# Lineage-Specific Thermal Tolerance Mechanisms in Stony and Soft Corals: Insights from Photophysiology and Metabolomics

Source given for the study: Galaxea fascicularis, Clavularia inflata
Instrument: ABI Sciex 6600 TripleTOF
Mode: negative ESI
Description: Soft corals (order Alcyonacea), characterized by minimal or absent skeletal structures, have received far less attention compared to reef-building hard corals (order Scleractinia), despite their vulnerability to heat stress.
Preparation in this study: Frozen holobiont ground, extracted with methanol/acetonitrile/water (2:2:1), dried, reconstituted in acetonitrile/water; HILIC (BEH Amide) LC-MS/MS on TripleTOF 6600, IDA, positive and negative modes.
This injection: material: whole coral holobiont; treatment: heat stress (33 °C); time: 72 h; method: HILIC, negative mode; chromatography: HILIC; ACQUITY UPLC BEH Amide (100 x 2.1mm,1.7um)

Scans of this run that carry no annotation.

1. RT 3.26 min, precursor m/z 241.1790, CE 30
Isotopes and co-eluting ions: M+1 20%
59.0164 <999>, 61.9941 <910>, 99.0859 <288>, 114.9673 <930>

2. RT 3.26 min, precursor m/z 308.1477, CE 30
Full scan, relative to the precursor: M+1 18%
43.0187 <483>, 81.0686 <249>, 107.0497 <286>, 122.0615 <508>, 123.0826 <510>, 137.0984 <215>, 138.0547 <540>, 149.0948 <225>, 163.1099 <999>, 171.1164 <361>

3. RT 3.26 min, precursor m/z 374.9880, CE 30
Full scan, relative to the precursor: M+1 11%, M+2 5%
59.0138 <282>, 173.0134 <190>, 217.0024 <999>

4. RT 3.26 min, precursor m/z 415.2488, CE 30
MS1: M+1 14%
59.0128 <130>, 99.0182 <338>, 385.2447 <999>

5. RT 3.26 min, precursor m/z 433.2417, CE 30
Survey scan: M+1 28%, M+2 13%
116.0720 <410>, 164.0699 <212>, 186.1111 <135>, 186.1239 <451>, 228.1064 <999>, 246.1181 <467>, 263.1316 <107>

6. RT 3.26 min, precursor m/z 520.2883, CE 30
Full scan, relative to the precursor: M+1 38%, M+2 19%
162.9673 <33>, 222.0041 <36>, 377.2489 <67>, 438.3035 <999>, 484.3108 <51>, 520.2842 <263>

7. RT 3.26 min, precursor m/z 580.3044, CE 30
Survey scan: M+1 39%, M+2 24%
520.2878 <999>

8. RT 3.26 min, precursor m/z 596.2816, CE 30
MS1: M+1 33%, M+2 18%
178.9400 <73>, 237.9769 <83>, 536.2620 <999>

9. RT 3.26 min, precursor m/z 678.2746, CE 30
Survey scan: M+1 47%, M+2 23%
535.2355 <378>, 536.2455 <230>, 536.2733 <477>, 618.2763 <212>, 678.2734 <999>

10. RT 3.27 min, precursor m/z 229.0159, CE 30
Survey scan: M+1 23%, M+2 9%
44.9974 <141>, 71.0117 <118>, 81.0212 <505>, 96.9582 <552>, 112.9841 <224>, 141.0427 <999>

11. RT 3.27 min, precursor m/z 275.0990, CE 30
127.0490 <999>, 238.9725 <685>

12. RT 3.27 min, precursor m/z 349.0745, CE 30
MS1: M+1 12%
102.0311 <101>, 113.9960 <142>, 155.0344 <41>, 174.0145 <638>, 223.0638 <249>, 248.9748 <999>, 248.9884 <210>, 289.0556 <113>

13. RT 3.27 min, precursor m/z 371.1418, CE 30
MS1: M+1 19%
59.0155 <58>, 61.9883 <999>, 137.1017 <88>, 168.9983 <98>, 185.0263 <205>, 206.1186 <162>, 207.1359 <896>, 264.1524 <245>

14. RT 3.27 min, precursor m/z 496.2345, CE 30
61.9891 <174>, 120.0094 <91>, 186.1188 <38>, 433.2438 <999>, 433.2623 <402>, 438.2814 <173>, 438.2975 <115>, 438.3131 <462>, 496.2335 <61>

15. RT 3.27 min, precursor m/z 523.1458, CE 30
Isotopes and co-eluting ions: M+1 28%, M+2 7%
70.0303 <72>, 120.0108 <36>, 148.0052 <999>

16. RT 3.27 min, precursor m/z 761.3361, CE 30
253.0973 <78>, 303.2305 <405>, 397.1344 <999>, 415.1268 <50>, 415.1462 <349>, 701.3913 <777>, 725.3820 <527>

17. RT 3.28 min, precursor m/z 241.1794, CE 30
59.0157 <999>, 61.9913 <931>, 71.0138 <598>, 141.0961 <842>

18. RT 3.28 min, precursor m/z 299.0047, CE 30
59.0154 <663>, 173.0114 <640>, 217.0019 <999>, 223.0265 <110>

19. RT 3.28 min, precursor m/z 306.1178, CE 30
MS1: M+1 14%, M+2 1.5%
41.9957 <239>, 41.9995 <80>, 45.0002 <370>, 61.9858 <580>, 109.0279 <897>, 138.0555 <144>, 155.0742 <229>, 184.0531 <999>, 231.0896 <373>

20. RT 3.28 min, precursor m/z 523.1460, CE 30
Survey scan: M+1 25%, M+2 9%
70.0296 <53>, 148.0064 <999>

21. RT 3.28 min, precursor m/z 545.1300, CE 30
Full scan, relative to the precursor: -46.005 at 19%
148.0062 <80>, 295.0325 <999>

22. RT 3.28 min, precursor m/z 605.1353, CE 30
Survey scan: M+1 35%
295.0242 <127>, 355.0455 <46>, 365.0733 <23>, 545.1239 <201>, 561.3014 <87>, 605.1395 <999>

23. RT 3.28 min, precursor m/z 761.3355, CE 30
303.2288 <236>, 303.2355 <637>, 305.0900 <237>, 397.1415 <999>, 415.1404 <718>, 701.3849 <215>

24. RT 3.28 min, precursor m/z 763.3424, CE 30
397.1392 <999>, 703.0976 <854>, 725.3726 <772>, 761.3558 <198>, 763.3376 <198>

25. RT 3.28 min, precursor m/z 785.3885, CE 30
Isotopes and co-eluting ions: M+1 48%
327.2313 <354>, 397.1327 <999>, 415.1391 <179>, 415.1605 <35>, 725.3686 <252>

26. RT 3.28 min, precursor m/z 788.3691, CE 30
61.9887 <999>, 397.1347 <399>, 728.3557 <901>

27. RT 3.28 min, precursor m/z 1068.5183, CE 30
1068.5063 <70>, 1068.5408 <999>, 1068.5713 <837>

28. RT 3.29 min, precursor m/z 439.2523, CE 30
78.9599 <761>, 116.0713 <221>, 127.0473 <77>, 140.0106 <891>, 378.2283 <400>, 378.2387 <999>, 395.2628 <136>, 439.2539 <431>

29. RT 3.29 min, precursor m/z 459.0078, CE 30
59.0160 <62>, 217.0017 <945>, 283.0058 <270>, 298.9964 <416>, 317.0038 <999>, 359.0092 <759>

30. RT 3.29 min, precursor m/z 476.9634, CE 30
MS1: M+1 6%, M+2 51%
217.0032 <360>, 227.1058 <184>, 334.9563 <671>, 416.9411 <999>

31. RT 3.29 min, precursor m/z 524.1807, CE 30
70.0285 <52>, 120.0133 <63>, 121.0141 <40>, 148.0049 <999>, 149.0084 <157>, 285.1060 <31>, 450.3324 <87>

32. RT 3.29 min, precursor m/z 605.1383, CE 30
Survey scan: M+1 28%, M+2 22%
295.0169 <999>, 374.0248 <450>, 560.9734 <551>, 561.3091 <551>

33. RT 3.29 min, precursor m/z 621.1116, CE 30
311.0030 <150>, 371.0177 <272>, 532.8915 <65>, 560.9734 <45>, 603.1852 <93>, 621.1166 <999>

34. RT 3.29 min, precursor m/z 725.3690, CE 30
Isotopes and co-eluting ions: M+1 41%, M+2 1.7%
89.0239 <41>, 235.0841 <138>, 283.2396 <157>, 287.0932 <37>, 305.0909 <38>, 327.2305 <781>, 397.1334 <999>, 415.1370 <638>, 725.3723 <242>

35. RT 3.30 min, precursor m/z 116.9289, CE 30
99.9256 <999>, 116.9298 <106>

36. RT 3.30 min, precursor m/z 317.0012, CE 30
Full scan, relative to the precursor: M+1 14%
44.9970 <101>, 59.0151 <435>, 101.0045 <114>, 116.9267 <163>, 141.0043 <90>, 159.0128 <999>, 174.9957 <449>, 176.8887 <201>, 198.9832 <106>, 201.0184 <160>, 217.0022 <389>, 238.9716 <233>, 256.9852 <121>, 280.9851 <190>

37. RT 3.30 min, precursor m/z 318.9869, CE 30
44.9975 <53>, 59.0125 <273>, 71.0170 <267>, 158.9624 <399>, 176.9687 <999>, 176.9787 <158>, 216.9980 <582>

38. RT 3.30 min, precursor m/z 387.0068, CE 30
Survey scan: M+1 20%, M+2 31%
59.0154 <999>, 155.0010 <324>, 215.0212 <763>

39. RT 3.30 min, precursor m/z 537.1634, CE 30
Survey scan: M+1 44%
134.0315 <372>, 162.0219 <999>, 287.0666 <121>

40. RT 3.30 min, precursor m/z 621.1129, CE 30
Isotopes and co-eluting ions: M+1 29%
77.9498 <225>, 78.8694 <424>, 79.0327 <113>, 79.9523 <570>, 80.1023 <171>, 245.9726 <999>, 310.9921 <674>, 371.0257 <552>

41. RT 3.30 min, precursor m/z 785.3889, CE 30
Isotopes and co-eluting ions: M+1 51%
327.2317 <572>, 397.1333 <999>, 415.1451 <354>, 725.3765 <280>

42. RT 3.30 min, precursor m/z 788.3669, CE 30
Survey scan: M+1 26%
61.9880 <999>, 397.1385 <146>, 399.1181 <146>, 417.1474 <150>

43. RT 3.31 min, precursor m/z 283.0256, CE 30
59.0147 <999>, 157.0353 <300>, 157.0466 <100>, 201.0252 <490>

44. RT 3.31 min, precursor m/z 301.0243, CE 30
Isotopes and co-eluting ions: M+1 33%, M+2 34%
59.0138 <391>, 115.0252 <81>, 141.0068 <90>, 159.0124 <999>, 201.0244 <936>

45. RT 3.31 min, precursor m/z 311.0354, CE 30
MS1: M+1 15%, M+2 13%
59.0138 <14>, 61.9880 <42>, 61.9926 <14>, 82.9646 <16>, 87.0077 <99>, 136.9817 <83>, 136.9989 <21>, 154.0191 <187>, 208.0272 <51>, 277.0449 <88>, 311.0378 <999>

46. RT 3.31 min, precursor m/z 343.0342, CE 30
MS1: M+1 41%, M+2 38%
59.0127 <333>, 157.0321 <112>, 201.0236 <999>

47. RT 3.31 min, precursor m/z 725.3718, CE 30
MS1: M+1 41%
89.0226 <68>, 125.0182 <81>, 161.0390 <91>, 235.0871 <74>, 283.2387 <445>, 327.2282 <999>, 397.1317 <861>, 397.1567 <48>, 397.1777 <96>, 415.1220 <147>, 415.1454 <783>, 725.3663 <65>

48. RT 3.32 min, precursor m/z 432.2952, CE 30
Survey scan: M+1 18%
59.0144 <61>, 229.1800 <999>

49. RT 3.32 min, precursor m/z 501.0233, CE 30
59.0100 <60>, 217.0020 <978>, 229.1803 <414>, 359.0102 <999>

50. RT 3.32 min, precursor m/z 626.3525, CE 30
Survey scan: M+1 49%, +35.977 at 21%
333.2070 <590>, 552.3227 <999>

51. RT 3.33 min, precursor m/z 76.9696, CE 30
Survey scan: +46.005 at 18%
59.9671 <999>, 76.9716 <566>

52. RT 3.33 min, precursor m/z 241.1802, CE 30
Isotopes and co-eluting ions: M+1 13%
59.0175 <650>, 61.9884 <999>, 73.0205 <542>, 114.9716 <227>, 158.9646 <533>

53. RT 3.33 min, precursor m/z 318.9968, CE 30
41.9988 <255>, 44.9995 <594>, 143.0015 <471>, 161.0094 <999>, 176.9818 <524>, 216.9543 <870>, 258.9615 <634>

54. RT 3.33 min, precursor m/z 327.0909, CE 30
44.9990 <999>, 61.9894 <235>

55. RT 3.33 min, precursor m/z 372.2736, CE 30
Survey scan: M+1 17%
142.0441 <128>, 185.0287 <437>, 229.1795 <999>

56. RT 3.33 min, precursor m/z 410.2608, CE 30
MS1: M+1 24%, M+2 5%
410.2673 <999>

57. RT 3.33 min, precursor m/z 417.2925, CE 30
59.0145 <894>, 102.0545 <641>, 356.9861 <999>

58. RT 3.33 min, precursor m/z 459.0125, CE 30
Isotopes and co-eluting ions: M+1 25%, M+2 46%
159.0183 <437>, 298.9872 <999>, 301.0255 <134>, 317.0026 <617>

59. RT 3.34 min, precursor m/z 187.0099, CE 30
59.0160 <862>, 97.0132 <465>, 97.0332 <349>, 99.0091 <999>, 151.0249 <290>

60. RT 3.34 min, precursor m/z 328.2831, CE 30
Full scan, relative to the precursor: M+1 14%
44.9979 <999>
